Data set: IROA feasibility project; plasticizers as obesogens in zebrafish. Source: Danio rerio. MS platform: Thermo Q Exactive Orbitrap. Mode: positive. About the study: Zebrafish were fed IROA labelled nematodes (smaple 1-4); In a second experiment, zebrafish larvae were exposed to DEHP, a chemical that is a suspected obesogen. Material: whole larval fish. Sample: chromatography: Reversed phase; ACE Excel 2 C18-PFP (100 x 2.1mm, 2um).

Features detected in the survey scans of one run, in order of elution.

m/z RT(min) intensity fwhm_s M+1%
271.114 8.10 1.8e5 2 12
269.135 8.10 1.5e5 3 11
90.504 8.10 8.6e4 3 -
127.111 8.10 6.8e4 6 -
102.007 8.10 5.8e4 4 -
287.088 8.10 5.1e4 2 -
89.507 8.10 2.1e5 10 -
109.022 8.10 9.3e4 41 -
253.104 8.10 7.1e4 2 -
132.809 8.11 1.5e5 50 -
520.332 8.11 7.4e4 2 32
155.070 8.11 4.6e4 2 -
173.081 8.11 8.6e4 2 -
395.409 8.11 7.6e4 51 -
274.139 8.12 9.6e4 2 -
147.100 8.12 8.2e4 2 -
109.101 8.12 6.5e4 6 13
170.561 8.12 5.9e4 2 -
100.529 8.12 5.7e4 2 -
266.120 8.12 5.2e4 2 -
111.541 8.12 2.7e5 3 -
101.527 8.12 2.2e5 4 -
75.030 8.12 1.0e5 2 -
166.086 8.12 8.0e4 2 -
90.506 8.12 5.8e4 2 -
152.102 8.12 5.0e4 2 -
172.105 8.12 4.6e4 2 -
229.140 8.12 3.9e5 2 -
199.987 8.12 2.5e5 214 -
76.030 8.12 2.2e5 2 -
226.127 8.12 1.5e5 2 -
171.088 8.12 1.4e5 2 -
183.575 8.12 9.2e4 2 -
169.075 8.12 5.3e4 2 -
239.089 8.12 5.2e4 3 -
179.567 8.12 5.0e4 1 -
195.084 8.12 4.6e4 2 -
183.141 8.13 3.3e5 2 -
329.157 8.13 3.1e5 2 18
174.110 8.13 3.1e5 2 -
152.108 8.13 2.2e5 2 -
230.138 8.13 2.1e5 2 -
176.126 8.13 1.8e5 2 6
100.029 8.13 1.7e5 257 -
281.135 8.13 1.4e5 2 -
174.570 8.13 1.2e5 2 -
163.063 8.13 8.8e4 2 -
113.036 8.13 8.1e4 3 -
182.108 8.13 7.8e4 2 -
312.085 8.13 7.5e4 3 -
341.157 8.13 5.3e4 6 -
195.993 8.13 5.2e4 125 -
178.106 8.13 4.8e4 2 -
172.067 8.13 4.5e4 2 -
108.536 8.13 1.2e5 2 -
297.129 8.13 1.0e5 4 16
180.122 8.13 5.8e4 2 -
345.130 8.13 5.4e4 3 -
108.518 8.13 4.5e4 3 -
172.096 8.14 1.1e5 3 -
99.014 8.14 9.5e4 43 -
90.506 8.14 6.7e4 3 -
269.171 8.14 4.8e4 3 -
234.133 8.14 4.6e4 4 -
246.169 8.15 1.0e5 2 -
330.204 8.16 8.6e4 2 20
169.086 8.16 2.5e5 5 9
283.115 8.16 1.8e5 2 -
90.503 8.16 9.4e4 2 -
299.089 8.16 7.6e4 2 13
191.068 8.16 6.9e4 3 -
73.532 8.16 5.9e4 4 -
131.533 8.16 4.9e4 1 -
94.521 8.16 4.8e4 23 -
96.526 8.18 5.0e4 22 -
256.129 8.18 2.0e5 2 -
248.111 8.18 1.0e5 2 18
309.130 8.18 7.6e4 3 16
274.140 8.18 5.9e4 3 -
82.022 8.19 1.7e5 7 -
166.086 8.19 8.1e4 2 -
283.094 8.20 4.6e4 2 -
267.120 8.20 2.9e5 2 15
262.165 8.20 5.5e4 2 -
245.137 8.20 5.1e4 2 -
564.360 8.21 4.7e4 2 31
73.532 8.22 6.5e4 4 -
90.507 8.22 5.8e4 2 -
223.093 8.22 4.8e4 2 -
211.094 8.22 2.8e5 2 9
329.156 8.23 1.2e5 3 16
83.517 8.23 6.6e4 18 -
278.159 8.23 5.3e4 2 -
341.157 8.23 4.6e4 3 -
269.135 8.24 2.5e5 2 13
170.118 8.24 1.7e5 2 10
188.127 8.24 1.4e5 2 9
210.110 8.24 5.1e4 2 -
120.056 8.25 5.0e4 3 -
90.503 8.25 9.3e4 5 -
97.534 8.25 4.9e4 12 -
129.091 8.25 4.9e4 7 -
172.096 8.26 1.7e5 2 8
178.117 8.26 1.2e5 2 -
234.132 8.26 6.0e4 2 -
242.149 8.26 1.3e5 2 -
83.037 8.26 6.8e4 25 -
313.162 8.27 1.2e5 2 16
83.536 8.27 8.5e4 18 -
299.089 8.27 8.2e4 2 -
168.065 8.28 1.1e5 3 8
295.114 8.28 1.1e5 2 13
73.532 8.28 6.5e4 5 -
90.521 8.28 9.7e4 7 -
265.104 8.28 1.2e5 2 17
70.514 8.29 5.3e4 37 -
297.130 8.29 4.9e4 2 -
82.022 8.30 1.8e5 8 -
102.008 8.30 6.3e4 2 -
89.507 8.30 2.1e5 11 -
202.144 8.30 1.1e5 2 -
281.100 8.31 5.5e4 2 -
91.524 8.32 1.2e5 43 -
231.153 8.33 8.6e4 2 -
230.150 8.33 5.5e4 2 -
287.088 8.34 9.3e4 2 16
231.123 8.34 6.0e4 2 -
192.102 8.35 1.0e5 2 -
244.128 8.36 2.3e5 2 -
313.162 8.36 1.1e5 2 14
236.110 8.36 1.1e5 2 -
213.111 8.36 5.9e4 7 -
283.151 8.36 8.6e4 2 16
137.132 8.36 1.5e5 4 -
269.135 8.37 1.1e5 4 16
309.130 8.37 8.3e4 2 17
102.062 8.38 7.1e4 6 -
311.146 8.38 4.8e4 6 -
82.022 8.38 1.7e5 6 -
209.115 8.39 1.4e5 4 12
283.115 8.39 1.1e5 2 14
265.104 8.39 1.0e5 5 -
151.112 8.39 6.4e4 4 -
278.159 8.39 6.0e4 2 -
299.089 8.39 5.3e4 2 -
89.507 8.40 2.0e5 10 -
290.159 8.40 1.3e5 3 15
311.088 8.40 1.3e5 3 17
235.094 8.40 1.0e5 8 13
169.122 8.40 6.6e4 5 -
295.114 8.40 3.9e5 3 15
273.133 8.40 6.0e4 3 -
283.151 8.42 5.9e4 2 -
172.133 8.42 6.5e4 12 -
187.097 8.42 5.4e4 3 -
162.008 8.42 4.7e4 50 -
273.167 8.43 2.1e5 4 15
251.184 8.43 1.7e5 4 15
168.109 8.43 1.1e5 2 25
73.532 8.43 6.7e4 14 -
220.116 8.43 6.1e4 2 -
204.122 8.43 5.1e4 2 -
216.133 8.43 7.1e4 3 -
287.089 8.44 1.3e5 2 13
228.133 8.44 1.1e5 3 -
181.122 8.44 4.7e4 2 -
297.130 8.44 4.6e4 3 -
83.517 8.44 6.2e4 6 -
236.130 8.44 5.2e4 2 -
102.060 8.45 8.2e4 22 -
90.507 8.45 6.6e4 11 -
353.155 8.45 5.9e4 3 19
179.109 8.46 2.7e5 2 6
171.089 8.46 6.0e4 2 -
127.112 8.46 4.6e4 3 -
109.101 8.47 6.4e4 2 -
169.076 8.47 5.4e4 2 -
90.507 8.48 5.6e4 3 -
169.086 8.48 1.7e5 8 -
244.128 8.49 1.5e5 2 -
236.110 8.49 6.5e4 2 -
459.255 8.50 1.4e5 2 21
385.219 8.50 1.2e5 2 22
117.500 8.50 1.0e5 3 -
207.158 8.50 8.5e4 9 -
114.019 8.50 5.1e4 2 -
331.079 8.50 5.1e4 3 -
363.237 8.50 4.9e4 4 -
313.551 8.50 4.5e4 1 -
116.018 8.51 3.8e5 2 -
200.017 8.51 3.6e5 2 7
175.013 8.51 3.4e5 2 -
150.023 8.51 3.2e5 3 13
313.070 8.51 3.2e5 3 13
147.018 8.51 2.9e5 2 -
138.514 8.51 2.7e5 3 -
305.029 8.51 2.1e5 2 9
257.008 8.51 1.8e5 2 12
126.505 8.51 1.7e5 2 -
153.018 8.51 1.6e5 2 -
125.023 8.51 1.4e5 2 -
405.081 8.51 1.4e5 2 14
135.042 8.51 1.3e5 2 -
318.049 8.51 1.2e5 3 9
285.521 8.51 1.1e5 1 18
489.170 8.51 1.1e5 1 19
141.532 8.51 8.8e4 3 -
229.141 8.51 8.3e4 9 -
272.053 8.51 7.8e4 2 -
107.013 8.51 7.4e4 2 -
738.221 8.51 7.3e4 2 36
121.019 8.51 5.2e4 3 -
201.050 8.51 5.1e4 2 -
70.028 8.51 5.0e4 3 -
157.061 8.51 4.9e4 2 -
108.536 8.51 4.8e4 3 -
511.152 8.51 4.7e4 1 -
329.043 8.51 4.5e4 2 -
127.526 8.51 3.7e5 3 -
505.132 8.51 1.9e5 2 20
130.024 8.51 1.8e5 2 -
278.159 8.51 1.4e5 3 -
228.990 8.51 1.4e5 2 -
190.002 8.51 1.4e5 2 -
170.034 8.51 1.1e5 3 -
158.526 8.51 1.0e5 2 -
254.045 8.51 8.5e4 2 -
278.060 8.51 8.5e4 3 -
136.531 8.51 7.9e4 2 -
143.106 8.51 7.2e4 4 -
129.509 8.51 6.6e4 3 -
108.494 8.51 6.2e4 3 -
276.951 8.51 5.3e4 3 -
527.113 8.51 4.7e4 2 -
354.095 8.51 4.6e4 3 -
140.010 8.52 8.6e4 3 -
231.028 8.52 6.0e4 2 -
260.148 8.52 5.3e4 2 -
292.174 8.52 8.3e4 2 -
169.050 8.52 4.7e4 2 -
306.190 8.52 2.0e5 3 16
329.156 8.53 9.0e4 2 18
115.075 8.53 1.6e5 4 -
253.104 8.54 5.1e4 5 -
211.095 8.54 4.7e4 5 -
299.089 8.54 7.5e4 2 -
285.130 8.54 1.5e5 3 13
82.022 8.55 1.7e5 5 -
70.514 8.55 4.9e4 4 -
90.507 8.55 6.1e4 4 -
89.507 8.56 1.9e5 4 -
90.550 8.56 8.3e4 6 -
83.517 8.56 7.6e4 4 -
218.984 8.56 4.7e4 77 -
148.052 8.56 3.4e5 2 -
73.532 8.56 7.2e4 19 -
175.096 8.57 2.1e5 3 10
139.075 8.57 6.7e4 4 -
129.091 8.57 6.0e4 3 -
136.544 8.57 1.5e5 2 -
213.112 8.58 1.2e5 3 15
235.094 8.58 1.0e5 3 13
341.157 8.58 9.4e4 5 -
90.506 8.58 7.5e4 3 -
269.135 8.59 6.1e4 6 17
83.517 8.59 6.1e4 1 -
311.089 8.60 5.3e4 2 -
70.514 8.60 4.6e4 4 -
295.114 8.61 1.4e5 2 13
290.159 8.61 5.6e4 2 -
89.507 8.61 2.0e5 6 -
313.162 8.61 1.9e5 3 18
82.022 8.61 1.9e5 22 -
83.037 8.61 6.5e4 3 -
142.123 8.61 5.1e4 3 -
265.104 8.62 6.7e4 3 14
120.044 8.62 5.6e4 2 -
138.055 8.63 5.9e4 2 -
363.237 8.65 6.6e4 2 -
287.088 8.66 9.2e4 2 -
200.101 8.66 7.0e4 2 -
181.122 8.66 6.2e4 3 19
355.172 8.66 5.2e4 8 -
294.190 8.66 4.7e4 2 -
137.031 8.66 4.7e4 2 -
149.045 8.66 3.2e5 7 -
194.080 8.66 1.1e5 2 12
144.031 8.66 5.0e4 6 -
90.507 8.67 5.9e4 3 -
70.514 8.67 4.8e4 3 -
167.055 8.68 2.2e5 8 -
190.071 8.68 1.8e5 6 -
83.037 8.68 6.2e4 9 -
329.156 8.69 3.7e5 3 16
349.114 8.69 8.2e4 2 23
345.131 8.69 6.0e4 3 -
324.200 8.69 5.0e4 2 -
271.151 8.70 7.3e4 3 -
299.089 8.70 6.5e4 2 -
297.129 8.70 5.2e4 5 -
283.115 8.70 2.5e5 2 15
278.159 8.70 1.2e5 2 -
83.517 8.71 7.1e4 5 -
139.051 8.71 3.4e5 2 -
212.140 8.71 1.0e5 2 -
153.049 8.71 4.9e4 2 -
201.096 8.72 5.1e4 3 26
221.609 8.72 4.8e4 3 39
363.237 8.72 1.7e5 3 23
181.099 8.72 1.1e5 2 30
90.503 8.72 8.8e4 2 -
83.517 8.72 6.7e4 5 -
119.013 8.73 6.2e4 117 -
162.008 8.73 4.6e4 89 -
241.105 8.74 8.8e4 2 -
311.146 8.74 8.7e4 4 -
89.060 8.74 8.7e4 3 -
89.507 8.74 2.0e5 17 -
285.130 8.74 1.1e5 4 13
169.086 8.74 2.7e5 3 9
109.065 8.74 9.0e4 3 -
155.070 8.74 7.1e4 7 -
191.068 8.74 6.1e4 2 -
147.044 8.75 5.3e4 7 -
88.076 8.76 1.5e5 53 -
90.507 8.76 7.7e4 3 -
341.157 8.77 6.7e4 2 -
171.102 8.77 2.6e5 3 12
188.128 8.77 1.5e5 2 11
193.083 8.77 1.3e5 3 -
125.096 8.77 8.7e4 3 -
70.514 8.77 5.0e4 6 -
208.096 8.78 2.0e5 2 13
111.080 8.78 1.9e5 2 8
153.091 8.78 1.3e5 3 13
216.159 8.78 5.6e4 2 -
247.085 8.78 5.3e4 3 -
291.120 8.78 5.3e4 3 -
255.121 8.78 4.7e4 5 -
89.060 8.78 3.1e5 3 5
194.175 8.78 1.8e5 3 10
142.123 8.78 8.1e4 3 -
102.063 8.78 7.0e4 7 -
130.086 8.78 5.4e4 4 -
130.562 8.79 2.7e5 3 -
142.070 8.79 2.1e5 3 -
121.556 8.79 1.2e5 3 -
201.089 8.79 8.9e4 3 -
101.096 8.79 8.3e4 3 -
208.190 8.79 3.8e5 3 12
88.023 8.79 3.8e5 61 -
277.104 8.79 6.0e4 3 -
79.520 8.80 4.6e4 16 -
140.055 8.80 6.2e4 13 -
123.040 8.81 5.3e4 140 -
90.503 8.81 8.7e4 6 -
83.517 8.81 8.1e4 6 -
217.133 8.81 6.8e4 3 22
99.014 8.82 7.7e4 6 -
90.507 8.82 6.1e4 3 -
329.156 8.84 3.7e5 2 15
141.091 8.84 1.2e5 22 -
324.200 8.84 8.3e4 2 -
345.130 8.84 7.2e4 2 -
206.081 8.84 2.4e5 2 12
313.162 8.84 1.6e5 3 16
212.101 8.84 1.5e5 2 -
152.036 8.84 6.9e4 2 -
183.101 8.84 6.6e4 3 22
197.115 8.85 6.4e4 6 -
285.130 8.85 1.4e5 2 15
251.125 8.87 1.3e5 4 15
211.133 8.87 7.6e4 3 -
193.083 8.88 9.7e4 3 13
202.144 8.88 5.0e4 2 -
188.127 8.88 8.3e4 3 14
125.096 8.88 7.7e4 3 -
245.137 8.89 1.6e5 2 12
171.565 8.89 5.4e4 2 -
90.549 8.90 9.0e4 8 -
102.060 8.90 8.1e4 27 -
345.152 8.91 6.0e4 2 15
113.017 8.91 5.1e4 91 -
179.063 8.92 1.1e5 3 11
269.135 8.92 7.0e4 3 15
341.157 8.93 1.5e5 3 19
234.133 8.93 1.0e5 3 12
83.517 8.93 6.7e4 2 -
266.160 8.93 6.7e4 2 -
287.088 8.93 5.6e4 2 -
217.107 8.93 3.5e5 3 11
293.135 8.93 6.0e4 6 -
294.190 8.93 4.6e4 2 -
167.085 8.94 5.2e4 2 -
253.177 8.95 1.2e5 2 17
90.521 8.95 7.6e4 2 -
195.174 8.95 5.8e4 2 -
177.164 8.95 5.4e4 2 11
82.022 8.95 1.8e5 3 -
90.504 8.95 8.6e4 9 -
